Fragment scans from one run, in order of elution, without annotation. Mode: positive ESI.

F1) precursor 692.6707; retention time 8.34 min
strong (>30%): 413.2671 414.2701 692.6649
medium (5-30%): 59.0628 301.1411 302.1451
weak (<5%): 369.3517 593.5959 616.6055

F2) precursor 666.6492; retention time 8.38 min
strong (>30%): 631.5648 666.6465
medium (5-30%): 369.3378 648.6296
weak (<5%): 59.0619 263.2553 282.2805 337.2756 339.2828 369.3080 371.3125 429.3591 547.4686 561.4851 599.5721 630.5999 630.6346 631.6431 648.5894 649.5760 649.5856 664.5060

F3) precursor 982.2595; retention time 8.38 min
strong (>30%): 982.2627
medium (5-30%): 355.0694 371.1002 429.0911 445.1248
weak (<5%): 266.9998 281.0510 341.0199 503.1128 519.1323 521.1039 840.7064 880.6884 880.7324 881.7173 894.6969 895.6824 895.7167 900.6339 900.6808 922.5182 964.7140

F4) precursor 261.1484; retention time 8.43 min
strong (>30%): 98.9754 99.9762 244.1272 244.1978
medium (5-30%): 59.0630 140.0022 140.9984 160.0050 160.0345 163.1482 203.1161

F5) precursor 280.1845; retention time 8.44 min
strong (>30%): 149.0236 150.0267
medium (5-30%): 205.0864 206.0896
weak (<5%): 121.0290 122.0317

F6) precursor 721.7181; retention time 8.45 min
strong (>30%): 721.7212
medium (5-30%): 59.0624 88.1123 369.3592 370.3548 451.2265 580.5411 604.5961 616.5948 620.5340
weak (<5%): 369.3382 616.5607 616.6193 622.6205 634.6014 634.6320 686.5673

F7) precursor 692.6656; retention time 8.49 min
strong (>30%): 413.2677 414.2707
medium (5-30%): 301.1422 302.1442 692.6647
weak (<5%): 59.0618 307.1915 369.3492 630.6051 657.5922 675.5735 675.5886

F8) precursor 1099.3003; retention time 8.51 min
strong (>30%): 1099.3159
medium (5-30%): 59.0621 503.0992 933.7183 1037.5212 1037.5779 1039.5839
weak (<5%): 80.9512 430.0952 670.6221 709.6878 853.6971 898.6884 995.6834 1039.5088 1064.3121

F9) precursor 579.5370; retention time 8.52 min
strong (>30%): 301.1421 579.5368
weak (<5%): 302.1444

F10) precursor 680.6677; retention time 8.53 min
strong (>30%): 663.4547 680.6649
medium (5-30%): 59.0627 381.2980 383.3157 463.3790 551.3298 607.3940
weak (<5%): 369.3571 407.3214 409.3321 435.3490 491.4049 495.2632 519.4406 547.4728 575.5043 603.5367 604.6040 622.6169 663.5688 678.5057

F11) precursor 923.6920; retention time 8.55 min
strong (>30%): 645.5895
medium (5-30%): 301.1415 644.5946
weak (<5%): 302.1430

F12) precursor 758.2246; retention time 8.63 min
strong (>30%): 758.2228
medium (5-30%): 281.0512 341.0173 355.0685 415.0354 429.0889 503.1068
weak (<5%): 147.0642 184.0727 207.0329 221.0839 267.0000 295.1027 326.9670 369.1224 475.0086

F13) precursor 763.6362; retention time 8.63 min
strong (>30%): 763.6293
weak (<5%): 59.0618 101.1067 184.0734 185.0736 283.0502 284.0443 306.2777 431.0756 508.1046 622.5963 622.6318 645.5626 703.5325 703.5643 705.5663 728.6407 745.6044 754.9911 761.1849

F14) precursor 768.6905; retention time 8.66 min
strong (>30%): 768.6870
medium (5-30%): 88.1123 369.3578 579.5276
weak (<5%): 119.0253 177.1182 184.0724 282.2693 282.2796 282.2869 310.3198 389.2870 389.3197 467.3745 495.4197 579.5577 627.5281 627.5467 686.6190 706.6021 737.7954 751.5955

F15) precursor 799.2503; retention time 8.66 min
strong (>30%): 799.2509
medium (5-30%): 59.0620 184.0745 391.2869 392.2930 521.4830 599.4999
weak (<5%): 113.1326 149.0232 150.0264 167.0301 261.1429 261.2204 279.1665 392.2699 517.4240 521.4393 659.6132 670.6218 782.5731

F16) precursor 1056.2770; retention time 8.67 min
strong (>30%): 1056.2826
medium (5-30%): 355.0704 371.1028 429.0900 445.1218
weak (<5%): 223.0640 266.9999 281.0522 297.0829 341.0195 503.1100 519.1402 593.1627

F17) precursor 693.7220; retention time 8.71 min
strong (>30%): 413.2663 414.2703 415.2746 579.5344 658.5856 693.7254
medium (5-30%): 88.1136 301.1424 302.1478 303.1488 396.3575 413.2431 606.6240 625.6285 675.6384 676.5739 676.6101
weak (<5%): 337.2744 369.3467 630.6154 657.6362 676.6687

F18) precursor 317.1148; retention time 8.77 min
strong (>30%): 317.1177
medium (5-30%): 128.9510 256.9644
weak (<5%): 98.9741 102.0891 210.9995 271.2093 282.2414

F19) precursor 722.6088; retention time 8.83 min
strong (>30%): 369.3530 722.6013
medium (5-30%): 687.5726 705.5045
weak (<5%): 135.1168 147.1161 149.1314 161.1331 175.1493 203.1781 215.1787 243.2133 287.2749 301.2167 319.2245 337.2368 370.3554 371.3597 607.5580 669.5749 703.5690 705.5851

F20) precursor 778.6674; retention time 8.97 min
strong (>30%): 743.6213 778.6634
medium (5-30%): 221.0464 473.3296 547.4767 575.5054 761.6311
weak (<5%): 88.1131 129.1033 193.0163 209.0182 237.0439 310.3104 461.2962 467.4149 479.3067 491.3551 521.4615 549.4901 672.6523 713.5887 725.6024

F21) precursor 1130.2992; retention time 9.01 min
strong (>30%): 1130.3003
medium (5-30%): 355.0710 371.1018 429.0897 445.1201
weak (<5%): 266.9986 281.0518 297.0837 341.0188 503.1101 519.1409 1126.6757

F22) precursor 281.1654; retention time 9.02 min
strong (>30%): 149.0231 150.0258 151.0275
medium (5-30%): 206.0886 207.0901 281.1643
weak (<5%): 57.0724 65.0392 93.0336 121.0279 122.0311 123.0339 205.0843

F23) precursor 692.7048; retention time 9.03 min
strong (>30%): 301.1410 413.2654 414.2678 692.6978
medium (5-30%): 302.1421 657.5851
weak (<5%): 59.0626 307.2701 356.9654 393.3432 577.5178 634.6667 657.3682 674.6552

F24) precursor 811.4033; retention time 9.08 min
strong (>30%): 811.4097
medium (5-30%): 184.0724 709.3832
weak (<5%): 496.4411 538.4606 566.4709 578.5161 600.5153 751.6281 776.5862 794.5874 794.7066

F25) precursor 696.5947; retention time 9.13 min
strong (>30%): 369.3531 696.6006
medium (5-30%): 293.2108 311.2224 581.5393 678.6746 679.5682
weak (<5%): 147.1167 161.1313 233.2272 243.2102 275.2014 370.3565 397.3304 423.3430 437.3699 439.3782 495.4386 563.4979 577.5215 661.5607 661.6075

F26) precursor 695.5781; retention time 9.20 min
strong (>30%): 369.3511 580.5382 695.5765
weak (<5%): 135.1175 147.1155 161.1305 175.1477 203.1787 233.2274 243.2094 257.2279 259.2398 287.2725 327.2314 367.3379 370.3595 407.2659 408.2548 579.5429 660.6028 678.5269

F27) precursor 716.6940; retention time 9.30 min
strong (>30%): 716.6960
medium (5-30%): 59.0625
weak (<5%): 412.3580 711.5795 714.4124

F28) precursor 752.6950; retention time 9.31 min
strong (>30%): 752.6839
medium (5-30%): 88.1131
weak (<5%): 59.0629 74.0964 88.0740 361.2574 369.3510 611.5449 750.2574

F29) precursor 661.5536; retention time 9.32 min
strong (>30%): 369.3519 643.6439 661.5558
medium (5-30%): 275.2017 292.3054 293.2126
weak (<5%): 161.1340 177.1258 215.1791 229.1968 233.2265 243.2061 264.2723 293.3008 301.1360 361.3622 363.3586 367.3402 631.6497 641.6072 641.6367 644.4256

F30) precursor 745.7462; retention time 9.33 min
strong (>30%): 745.7373
medium (5-30%): 88.1129 687.5704
weak (<5%): 88.0769 184.0672 369.3447 604.5334 641.6072 679.6245 680.5983 680.6525 685.6185 710.6424 743.2372 743.3625 743.3835

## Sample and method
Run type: pooled QC
Data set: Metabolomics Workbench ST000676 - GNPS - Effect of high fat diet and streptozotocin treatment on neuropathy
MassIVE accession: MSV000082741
